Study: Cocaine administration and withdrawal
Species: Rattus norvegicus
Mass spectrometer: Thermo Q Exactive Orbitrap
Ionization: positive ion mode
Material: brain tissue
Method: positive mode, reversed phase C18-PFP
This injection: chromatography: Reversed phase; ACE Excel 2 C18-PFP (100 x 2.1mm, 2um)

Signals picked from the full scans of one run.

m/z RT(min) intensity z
180.9 0.57 1.2e5 -
174.0 0.57 6.9e4 -
306.6 0.57 6.3e4 -
600.6 0.57 5.8e4 -
262.7 0.57 5.5e4 -
556.8 0.57 4.7e4 -
260.8 0.57 4.6e4 -
458.1 0.57 4.4e4 -
584.9 0.57 4.4e4 -
444.4 0.57 4.4e4 -
465.7 0.57 4.2e4 -
176.9 0.57 4.0e4 -
430.7 0.57 3.9e4 -
814.9 0.57 3.9e4 -
86.3 0.57 3.8e4 -
488.2 0.57 3.8e4 -
665.5 0.57 3.8e4 -
487.2 0.57 3.7e4 -
518.6 0.57 3.7e4 -
773.7 0.57 3.6e4 -
380.4 0.57 3.5e4 -
724.0 0.57 3.4e4 -
690.0 0.57 3.4e4 -
609.1 0.57 3.4e4 -
247.9 0.58 8.4e4 -
265.1 0.58 7.1e4 -
161.1 0.58 6.0e4 -
513.8 0.58 5.3e4 -
471.7 0.58 4.5e4 -
481.8 0.58 4.0e4 -
470.8 0.58 4.0e4 -
231.0 0.58 4.0e4 -
615.1 0.58 3.7e4 -
130.2 0.58 3.4e4 -
817.8 0.58 3.4e4 -
529.7 0.58 5.2e4 -
429.6 0.58 5.1e4 -
423.1 0.58 4.3e4 -
497.8 0.58 4.2e4 -
302.9 0.58 4.2e4 -
301.9 0.58 3.9e4 -
318.7 0.58 3.6e4 -
498.9 0.58 3.5e4 -
686.7 0.58 3.3e4 -
215.1 0.59 8.9e4 -
300.9 0.59 6.3e4 -
236.9 0.59 4.1e4 -
183.1 0.60 8.5e4 -
320.9 0.60 4.2e4 -
525.0 0.60 3.9e4 -
633.9 0.60 3.6e4 -
959.0 0.60 3.3e4 -
597.8 0.61 3.7e4 -
456.8 0.61 3.5e4 -
298.3 0.61 3.4e4 -
223.1 0.61 8.2e4 -
781.9 0.61 4.8e4 -
922.7 0.61 4.6e4 -
866.0 0.61 4.5e4 -
855.8 0.61 4.3e4 -
984.7 0.61 4.3e4 -
914.6 0.61 4.0e4 -
734.4 0.61 3.9e4 -
986.7 0.61 3.5e4 -
874.1 0.61 3.5e4 -
478.7 0.62 1.3e5 -
80.2 0.62 1.1e5 -
375.1 0.62 7.6e4 -
159.1 0.62 7.1e4 -
614.7 0.62 7.0e4 -
394.8 0.62 6.7e4 -
798.6 0.62 6.6e4 -
698.7 0.62 6.5e4 -
587.7 0.62 5.7e4 -
694.9 0.62 5.7e4 -
766.5 0.62 5.5e4 -
596.7 0.62 5.1e4 -
571.6 0.62 4.9e4 -
976.7 0.62 4.8e4 -
947.1 0.62 4.6e4 -
844.2 0.62 4.5e4 -
830.7 0.62 4.4e4 -
807.5 0.62 4.3e4 -
823.6 0.62 3.7e4 -
878.0 0.62 3.3e4 -
326.8 0.62 1.5e5 -
562.6 0.62 1.3e5 1
410.8 0.62 1.3e5 -
526.8 0.62 1.1e5 -
594.8 0.62 1.0e5 -
646.7 0.62 1.0e5 1
630.5 0.62 9.8e4 1
714.7 0.62 8.6e4 1
519.9 0.62 8.5e4 -
730.6 0.62 8.3e4 -
610.6 0.62 8.2e4 -
171.0 0.62 8.0e4 -
546.7 0.62 7.6e4 -
109.1 0.62 7.0e4 -
680.5 0.62 6.8e4 -
746.6 0.62 6.3e4 1
782.6 0.62 5.9e4 -
664.7 0.62 5.6e4 -
671.6 0.62 5.4e4 1
85.2 0.62 4.7e4 -
612.7 0.62 4.5e4 -
950.5 0.62 4.3e4 -
344.9 0.62 4.0e4 -
549.8 0.62 3.5e4 -
532.6 0.62 3.3e4 -
578.8 0.63 1.6e5 1
510.7 0.63 1.5e5 -
662.6 0.63 1.4e5 -
243.0 0.63 1.3e5 -
442.7 0.63 1.0e5 -
232.1 0.63 1.0e5 -
678.7 0.63 8.0e4 1
300.0 0.63 7.9e4 -
571.9 0.63 7.1e4 1
512.7 0.63 7.0e4 -
603.8 0.63 6.6e4 -
458.9 0.63 6.3e4 -
368.0 0.63 6.1e4 -
451.9 0.63 5.9e4 -
589.6 0.63 5.9e4 -
755.7 0.63 5.8e4 -
535.8 0.63 5.7e4 -
617.0 0.63 5.6e4 -
704.6 0.63 5.4e4 -
551.7 0.63 5.4e4 -
687.6 0.63 5.4e4 -
732.9 0.63 5.4e4 -
920.6 0.63 5.3e4 -
530.9 0.63 5.3e4 -
428.8 0.63 5.2e4 -
383.9 0.63 5.1e4 -
713.9 0.63 5.1e4 -
536.9 0.63 5.1e4 -
555.7 0.63 5.0e4 -
769.5 0.63 4.9e4 1
467.9 0.63 4.8e4 -
899.7 0.63 4.7e4 -
584.0 0.63 4.5e4 -
739.9 0.63 4.5e4 -
480.8 0.63 4.5e4 -
360.9 0.63 4.5e4 -
564.7 0.63 4.5e4 -
578.1 0.63 4.4e4 -
905.9 0.63 4.4e4 -
548.9 0.63 4.0e4 -
949.2 0.63 3.9e4 -
503.9 0.63 3.8e4 -
707.5 0.63 3.7e4 -
938.0 0.63 3.7e4 -
825.7 0.63 3.6e4 -
634.9 0.63 3.4e4 -
883.3 0.63 3.3e4 -
659.0 0.63 3.3e4 -
178.2 0.64 1.5e5 -
296.8 0.64 1.3e5 -
189.2 0.64 1.2e5 -
619.7 0.64 1.1e5 -
280.8 0.64 1.0e5 -
792.8 0.64 8.4e4 -
716.6 0.64 8.2e4 -
993.1 0.64 8.1e4 -
922.0 0.64 8.1e4 -
885.5 0.64 7.9e4 1
728.7 0.64 7.9e4 -
947.7 0.64 7.8e4 -
622.5 0.64 7.6e4 -
943.7 0.64 7.4e4 -
936.7 0.64 7.4e4 -
711.0 0.64 7.4e4 -
892.7 0.64 7.4e4 1
900.8 0.64 6.9e4 -
613.6 0.64 6.9e4 -
666.4 0.64 6.7e4 -
635.9 0.64 6.6e4 1
604.6 0.64 6.6e4 1
653.8 0.64 6.5e4 -
934.5 0.64 6.5e4 1
847.7 0.64 6.5e4 1
543.7 0.64 6.5e4 -
898.4 0.64 6.4e4 -
692.8 0.64 6.4e4 -
982.5 0.64 6.3e4 1
684.1 0.64 6.3e4 -
759.5 0.64 6.2e4 -
565.8 0.64 6.2e4 1
933.3 0.64 6.2e4 -
688.0 0.64 6.2e4 -
854.8 0.64 6.2e4 -
624.9 0.64 6.2e4 -
875.8 0.64 6.1e4 -
528.8 0.64 6.0e4 -
973.3 0.64 6.0e4 -
200.2 0.64 6.0e4 -
649.9 0.64 6.0e4 -
740.6 0.64 6.0e4 1
835.3 0.64 6.0e4 1
977.4 0.64 5.9e4 -
912.4 0.64 5.9e4 1
681.0 0.64 5.8e4 -
670.7 0.64 5.8e4 -
981.4 0.64 5.8e4 -
643.7 0.64 5.8e4 -
767.6 0.64 5.7e4 -
651.9 0.64 5.7e4 -
625.9 0.64 5.7e4 -
500.8 0.64 5.6e4 -
629.2 0.64 5.5e4 -
984.1 0.64 5.4e4 -
960.9 0.64 5.4e4 -
676.7 0.64 5.4e4 -
588.8 0.64 5.2e4 -
799.6 0.64 5.2e4 1
992.0 0.64 5.2e4 -
667.7 0.64 5.2e4 1
460.0 0.64 5.1e4 -
623.7 0.64 5.1e4 -
284.0 0.64 5.1e4 -
884.6 0.64 5.0e4 -
801.9 0.64 5.0e4 -
590.7 0.64 5.0e4 -
861.3 0.64 5.0e4 -
570.8 0.64 4.9e4 -
856.7 0.64 4.9e4 -
753.6 0.64 4.9e4 -
693.8 0.64 4.9e4 -
698.2 0.64 4.9e4 -
436.0 0.64 4.9e4 -
815.7 0.64 4.8e4 1
691.7 0.64 4.8e4 -
725.9 0.64 4.7e4 -
742.6 0.64 4.7e4 -
868.3 0.64 4.7e4 -
721.5 0.64 4.7e4 -
845.6 0.64 4.7e4 -
531.9 0.64 4.7e4 -
733.8 0.64 4.7e4 -
871.5 0.64 4.6e4 -
768.7 0.64 4.6e4 -
557.6 0.64 4.5e4 -
544.8 0.64 4.5e4 -
878.4 0.64 4.5e4 -
506.0 0.64 4.4e4 -
522.0 0.64 4.4e4 -
575.0 0.64 4.4e4 -
831.9 0.64 4.2e4 -
535.0 0.64 4.2e4 -
558.8 0.64 4.1e4 -
712.4 0.64 4.1e4 -
924.0 0.64 4.1e4 -
727.6 0.64 4.1e4 -
811.4 0.64 4.0e4 -
763.5 0.64 4.0e4 -
553.7 0.64 4.0e4 -
995.5 0.64 4.0e4 1
615.7 0.64 3.8e4 -
978.9 0.64 3.8e4 1
736.2 0.64 3.8e4 -
780.7 0.64 3.7e4 -
738.3 0.64 3.7e4 -
569.6 0.64 3.7e4 -
638.9 0.64 3.6e4 -
504.9 0.64 3.5e4 -
369.8 0.64 3.4e4 -
84.2 0.64 1.4e5 -
329.8 0.64 1.4e5 -
945.8 0.64 1.3e5 -
986.2 0.64 1.0e5 1
701.0 0.64 1.0e5 1
611.8 0.64 1.0e5 -
894.7 0.64 1.0e5 1
960.2 0.64 9.8e4 -
890.7 0.64 9.4e4 1
839.8 0.64 9.4e4 1
858.0 0.64 9.3e4 -
904.2 0.64 9.1e4 -
818.7 0.64 9.1e4 1
896.5 0.64 9.1e4 1
911.7 0.64 9.1e4 -
914.3 0.64 9.0e4 1
887.9 0.64 8.8e4 1
246.2 0.64 8.7e4 -
880.2 0.64 8.4e4 -
851.6 0.64 8.3e4 1
926.1 0.64 8.1e4 -
838.7 0.64 8.1e4 -
927.2 0.64 8.1e4 -
655.8 0.64 7.8e4 1
833.1 0.64 7.8e4 1
850.6 0.64 7.7e4 1
180.1 0.64 7.7e4 -
939.9 0.64 7.6e4 -
746.2 0.64 7.6e4 -
654.7 0.64 7.6e4 -
731.4 0.64 7.6e4 -
873.4 0.64 7.3e4 -
841.7 0.64 7.3e4 1
872.5 0.64 7.3e4 -
853.6 0.64 7.1e4 -
925.1 0.64 7.1e4 -
969.7 0.64 7.1e4 1
792.2 0.64 7.0e4 1
781.5 0.64 6.9e4 -
804.6 0.64 6.9e4 -
674.3 0.64 6.9e4 -
865.6 0.64 6.9e4 -
708.6 0.64 6.9e4 1
723.1 0.64 6.9e4 -
789.7 0.64 6.8e4 -
824.3 0.64 6.8e4 -
675.4 0.64 6.7e4 -
310.9 0.64 6.7e4 -
803.2 0.64 6.6e4 -
718.0 0.64 6.6e4 1
956.5 0.64 6.5e4 -
817.9 0.64 6.4e4 -
773.9 0.64 6.4e4 -
218.1 0.64 6.4e4 -
916.6 0.64 6.4e4 -
593.9 0.64 6.3e4 -
475.5 0.64 6.2e4 -
583.0 0.64 6.2e4 -
606.9 0.64 6.2e4 -
917.5 0.64 6.2e4 -
902.1 0.64 6.1e4 1
967.7 0.64 6.1e4 1
802.4 0.64 6.1e4 -
882.5 0.64 6.1e4 1
780.1 0.64 6.0e4 -
979.3 0.64 6.0e4 -
808.2 0.64 6.0e4 1
955.6 0.64 6.0e4 -
924.6 0.64 6.0e4 -
586.5 0.64 6.0e4 -
743.7 0.64 5.9e4 -
787.8 0.64 5.9e4 1
595.8 0.64 5.9e4 -
998.9 0.64 5.8e4 1
202.1 0.64 5.8e4 -
681.7 0.64 5.8e4 -
696.8 0.64 5.7e4 -
929.2 0.64 5.7e4 1
628.8 0.64 5.7e4 -
812.4 0.64 5.7e4 -
669.7 0.64 5.7e4 -
962.8 0.64 5.6e4 1
909.5 0.64 5.6e4 -
523.1 0.64 5.5e4 -
764.7 0.64 5.4e4 -
683.4 0.64 5.4e4 -
837.4 0.64 5.4e4 -
618.7 0.64 5.4e4 -
315.9 0.64 5.4e4 -
776.4 0.64 5.3e4 1
688.8 0.64 5.3e4 -
827.4 0.64 5.3e4 -
988.3 0.64 5.3e4 -
750.7 0.64 5.2e4 -
863.7 0.64 5.2e4 -
739.2 0.64 5.2e4 -
745.0 0.64 5.1e4 -
751.6 0.64 5.1e4 1
558.4 0.64 5.0e4 -
879.2 0.64 5.0e4 -
568.1 0.64 4.9e4 -
806.1 0.64 4.9e4 1
665.7 0.64 4.9e4 -
771.4 0.64 4.8e4 -
711.6 0.64 4.8e4 -
592.2 0.64 4.8e4 -
797.8 0.64 4.8e4 -
964.9 0.64 4.7e4 -
832.4 0.64 4.7e4 -
737.2 0.64 4.7e4 -
810.3 0.64 4.6e4 -
487.6 0.64 4.6e4 -
849.6 0.64 4.5e4 -
662.1 0.64 4.5e4 -
639.9 0.64 4.4e4 -
689.7 0.64 4.3e4 1
136.2 0.64 4.2e4 -
805.2 0.64 4.1e4 -
227.1 0.64 4.0e4 -
923.6 0.64 3.9e4 -
581.9 0.64 3.9e4 -
519.1 0.64 3.8e4 -
862.0 0.64 3.7e4 -
570.2 0.64 3.5e4 -
772.8 0.64 3.5e4 -
823.2 0.64 3.5e4 -
533.0 0.64 3.4e4 -
702.8 0.64 3.4e4 -
659.8 0.64 3.4e4 -
494.1 0.64 3.4e4 -
527.8 0.64 3.3e4 -
164.1 0.65 1.5e5 -
